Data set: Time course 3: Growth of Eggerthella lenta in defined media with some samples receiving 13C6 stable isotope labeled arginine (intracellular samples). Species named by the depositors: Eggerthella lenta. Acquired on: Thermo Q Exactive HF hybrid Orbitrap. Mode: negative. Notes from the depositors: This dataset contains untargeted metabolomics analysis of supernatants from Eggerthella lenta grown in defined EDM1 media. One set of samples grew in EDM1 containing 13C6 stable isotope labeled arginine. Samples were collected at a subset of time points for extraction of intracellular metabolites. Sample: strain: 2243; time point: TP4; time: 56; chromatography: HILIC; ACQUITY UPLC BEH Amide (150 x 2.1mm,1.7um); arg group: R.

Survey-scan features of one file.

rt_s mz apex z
331 497.1682 1.8e4 -
331 193.0701 1.5e4 -
331 214.8208 1.4e4 -
332 124.9840 2.0e5 -
332 140.9862 6.4e4 -
332 203.1038 3.5e4 -
332 187.9102 2.2e4 -
332 242.0157 1.5e4 -
335 112.9646 1.4e4 -
336 61.9796 4.6e4 -
336 187.8154 1.9e4 -
337 89.0245 1.6e5 -
337 111.0201 1.4e5 -
337 146.0281 5.1e4 -
337 146.9702 1.8e4 -
337 146.9413 1.7e4 -
337 291.9587 1.3e4 -
338 101.9809 2.8e4 -
339 146.9996 1.2e4 -
340 91.0200 5.3e4 -
340 61.9975 4.6e4 -
340 146.9707 1.7e4 -
340 110.0248 1.2e4 -
341 116.9286 1.7e5 -
341 130.0510 1.3e5 -
341 102.0197 1.2e5 -
341 113.0077 2.1e4 -
342 118.0510 1.4e5 -
342 140.9862 6.1e4 -
342 212.1322 2.1e4 -
342 364.8727 1.9e4 -
342 120.0125 1.2e4 -
342 97.9651 1.5e4 -
342 254.1109 1.3e4 -
343 84.0092 3.8e4 -
343 212.0202 2.2e4 -
343 167.8890 1.5e4 -
343 277.1671 1.4e4 -
343 210.0596 1.3e4 -
344 100.9051 1.4e4 -
345 185.9496 1.6e4 -
346 237.1611 1.3e4 -
346 187.8536 1.2e4 -
347 130.0510 1.3e5 -
347 118.0299 1.3e4 -
349 212.1312 2.2e4 -
349 150.0561 2.0e4 -
349 119.0170 1.8e4 -
349 111.0201 1.3e5 -
350 240.9111 6.6e4 -
350 264.9475 2.6e4 -
351 89.0245 1.4e5 -
351 190.8825 1.4e4 -
352 94.9809 1.3e5 -
352 91.0193 5.3e4 -
354 187.8575 3.3e4 -
354 190.9248 2.2e4 -
354 91.0002 1.8e4 -
355 272.0892 1.5e4 -
355 100.9050 1.5e4 -
356 116.9286 1.6e5 -
356 146.9323 1.3e4 -
357 118.0510 1.4e5 -
357 89.0245 1.4e5 1
357 126.8810 8.9e4 -
357 187.8534 1.3e4 -
358 111.0201 1.4e5 -
358 187.8160 2.4e4 -
358 112.9646 1.9e4 -
358 162.8028 1.4e4 -
358 189.8123 1.4e4 -
358 283.0828 2.0e4 -
358 223.1453 1.3e4 -
359 91.0203 4.3e4 -
359 61.9977 3.3e4 -
360 146.9980 1.5e4 -
361 197.9633 4.3e4 -
362 486.7669 2.3e4 -
362 140.9862 8.2e4 -
362 165.0751 1.3e4 -
363 116.9286 1.5e5 -
363 89.0245 1.3e5 1
363 111.0201 1.3e5 1
364 235.1454 3.0e4 -
364 190.9752 1.4e4 -
367 122.8941 3.1e4 -
367 187.8532 2.1e4 -
368 116.9286 1.6e5 -
368 130.0510 1.4e5 -
368 148.0438 3.8e4 -
368 189.8089 2.0e4 -
368 148.9702 1.6e4 -
368 187.8575 4.0e4 -
368 187.8511 1.8e4 -
368 132.8970 1.2e4 -
369 170.9970 6.0e4 -
369 174.9562 2.5e4 -
369 212.0172 2.1e4 -
370 165.0226 9.9e4 -
371 209.1298 6.0e4 -
